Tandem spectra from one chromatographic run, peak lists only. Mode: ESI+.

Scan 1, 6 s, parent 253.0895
- 59.063  42
- 88.937  3
- 116.968  74
- 134.979  4
- 152.988  3
- 195.036  100
- 253.088  12

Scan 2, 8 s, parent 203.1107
- 82.998  74
- 101.008  100
- 115.060  12
- 117.960  16
- 119.018  56
- 143.018  63
- 143.052  86
- 161.066  53
- 161.969  21
- 173.110  28
- 185.050  5
- 186.118  10

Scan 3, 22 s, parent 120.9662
- 61.068  42
- 61.086  6
- 79.991  53
- 120.966  100

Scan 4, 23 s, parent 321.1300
- 112.896  82
- 114.894  32
- 136.939  4
- 138.938  28
- 140.936  14
- 186.828  8
- 188.823  6
- 196.109  3
- 220.943  13
- 222.938  9
- 222.987  9
- 238.916  8
- 244.786  13
- 246.784  32
- 260.757  4
- 262.758  8
- 321.132  100

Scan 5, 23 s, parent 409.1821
- 112.896  26
- 114.894  52
- 136.939  19
- 138.939  6
- 210.874  9
- 212.870  31
- 212.969  4
- 234.916  10
- 236.912  5
- 308.851  12
- 310.847  100
- 310.953  4
- 409.181  96

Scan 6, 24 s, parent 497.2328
- 136.940  99
- 218.943  64
- 234.917  50
- 300.946  32
- 316.921  100
- 332.893  18
- 398.925  32
- 414.897  7
- 497.234  82

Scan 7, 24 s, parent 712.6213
- 112.896  41
- 114.895  25
- 136.939  36
- 201.931  17
- 207.993  17
- 260.762  48
- 262.754  64
- 268.824  57
- 270.826  19
- 277.866  20
- 284.800  72
- 286.799  7
- 292.874  7
- 292.887  13
- 308.841  14
- 320.714  14
- 332.886  36
- 382.784  8
- 384.769  8
- 418.701  65
- 458.717  17
- 516.667  45
- 516.680  72
- 532.653  18
- 538.714  9
- 540.731  9
- 562.477  28
- 614.300  39
- 614.665  68
- 676.463  41
- 695.408  31
- 712.613  100

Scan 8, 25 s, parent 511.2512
- 112.898  3
- 136.939  4
- 166.954  7
- 176.877  1
- 234.917  1
- 254.974  2
- 264.983  3
- 270.949  12
- 284.968  6
- 308.853  3
- 312.846  2
- 315.088  3
- 316.922  3
- 330.942  1
- 330.960  4
- 331.070  9
- 341.100  1
- 341.165  1
- 352.868  2
- 352.946  5
- 352.962  6
- 353.026  2
- 399.032  2
- 412.922  9
- 413.207  2
- 429.216  4
- 429.225  2
- 450.838  3
- 450.933  5
- 451.000  1
- 511.251  100

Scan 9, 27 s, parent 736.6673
- 112.896  9
- 176.878  11
- 334.699  30
- 425.132  100

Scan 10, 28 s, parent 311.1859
- 67.056  4
- 81.074  3
- 94.932  17
- 102.064  4
- 111.047  8
- 112.896  38
- 114.893  100
- 136.940  38
- 138.942  28
- 153.053  6
- 163.114  5
- 168.863  6
- 181.055  12
- 181.124  5
- 191.104  7
- 209.116  48
- 212.853  5
- 212.870  37
- 212.970  11
- 234.916  11
- 237.114  57
- 238.173  6
- 255.122  25
- 266.836  19
- 293.126  4
- 293.175  14
- 294.201  28

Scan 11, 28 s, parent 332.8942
- 136.940  100
- 234.917  68
- 272.941  4
- 332.892  20

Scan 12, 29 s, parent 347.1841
- 94.930  2
- 114.892  3
- 120.967  11
- 136.943  2
- 166.951  8
- 249.025  5
- 249.070  1
- 287.076  15
- 330.216  3
- 347.183  100

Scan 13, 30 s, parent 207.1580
- 58.071  12
- 59.052  21
- 73.066  100
- 131.102  11
- 131.113  5
- 189.151  18

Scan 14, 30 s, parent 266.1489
- 57.037  3
- 86.095  4
- 88.025  2
- 101.079  3
- 138.974  2
- 165.002  5
- 191.141  4
- 231.134  13
- 248.171  2
- 249.109  7
- 266.151  100

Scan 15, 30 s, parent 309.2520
- 112.896  8
- 116.971  3
- 123.115  15
- 170.112  4
- 208.164  5
- 209.129  10
- 210.873  5
- 218.125  7
- 236.163  32
- 292.201  100
- 309.252  96

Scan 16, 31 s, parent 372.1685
- 95.084  1
- 136.071  3
- 159.109  3
- 166.075  3
- 243.053  1
- 265.175  2
- 277.186  2
- 314.197  4
- 337.204  3
- 355.115  14
- 355.180  1
- 356.207  11
- 356.226  3
- 372.169  100

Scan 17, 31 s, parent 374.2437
- 57.075  2
- 112.901  2
- 119.085  2
- 190.082  7
- 257.159  4
- 261.111  10
- 290.185  7
- 291.167  6
- 300.166  2
- 304.201  2
- 314.175  4
- 339.185  7
- 339.210  4
- 339.292  2
- 356.239  2
- 357.227  16
- 374.242  100

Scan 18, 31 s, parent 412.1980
- 213.146  2
- 351.942  4
- 395.267  8
- 412.197  100

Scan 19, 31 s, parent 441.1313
- 136.938  5
- 254.897  2
- 277.081  16
- 441.131  100

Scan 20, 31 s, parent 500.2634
- 59.051  10
- 105.071  29
- 117.091  5
- 121.065  16
- 129.054  4
- 147.066  5
- 175.134  11
- 233.172  4
- 233.180  4
- 267.125  16
- 281.102  3
- 291.223  5
- 349.263  6
- 387.179  100
- 425.133  4
- 426.141  12
- 483.350  50
- 500.262  29

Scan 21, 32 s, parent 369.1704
- 77.039  1
- 105.072  34
- 112.897  20
- 123.122  3
- 157.094  11
- 270.947  22
- 296.165  4
- 369.174  100

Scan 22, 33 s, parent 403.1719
- 119.047  14
- 136.938  5
- 209.128  27
- 210.114  5
- 218.126  8
- 219.112  17
- 260.148  5
- 265.095  3
- 274.192  10
- 275.176  48
- 283.108  20
- 292.203  42
- 293.187  39
- 302.186  68
- 343.030  8
- 343.224  10
- 358.250  6
- 375.092  10
- 376.259  100
- 386.245  6
- 387.164  6
- 387.190  4
- 403.177  23

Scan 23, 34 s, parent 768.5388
- 376.259  100
- 393.286  72
- 751.513  15
- 768.538  17

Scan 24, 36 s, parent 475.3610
- 59.063  19
- 60.066  4
- 100.113  10
- 302.183  7
- 376.259  96
- 415.209  12
- 429.278  3
- 475.364  100

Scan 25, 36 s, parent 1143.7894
- 376.260  54
- 393.286  100
- 751.511  30
- 768.538  85
- 1143.790  18

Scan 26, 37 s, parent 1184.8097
- 434.312  100
- 809.564  32
- 1184.819  16

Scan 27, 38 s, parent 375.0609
- 207.114  21
- 222.788  15
- 222.893  29
- 227.173  37
- 262.118  32
- 268.809  24
- 275.156  25
- 314.979  52
- 318.185  26
- 319.194  26
- 340.238  27
- 358.247  100
- 359.211  19

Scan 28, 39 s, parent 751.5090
- 376.259  100
- 437.194  12
- 751.511  31

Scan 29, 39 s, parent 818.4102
- 119.085  11
- 281.138  6
- 387.178  23
- 404.207  12
- 415.210  100
- 432.238  47
- 818.415  22

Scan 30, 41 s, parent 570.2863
- 116.967  15
- 195.036  100
- 570.289  92

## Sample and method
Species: Mus musculus
Genotype: db/m control
Material: Retina
Method: positive ion mode
Health: control
Title: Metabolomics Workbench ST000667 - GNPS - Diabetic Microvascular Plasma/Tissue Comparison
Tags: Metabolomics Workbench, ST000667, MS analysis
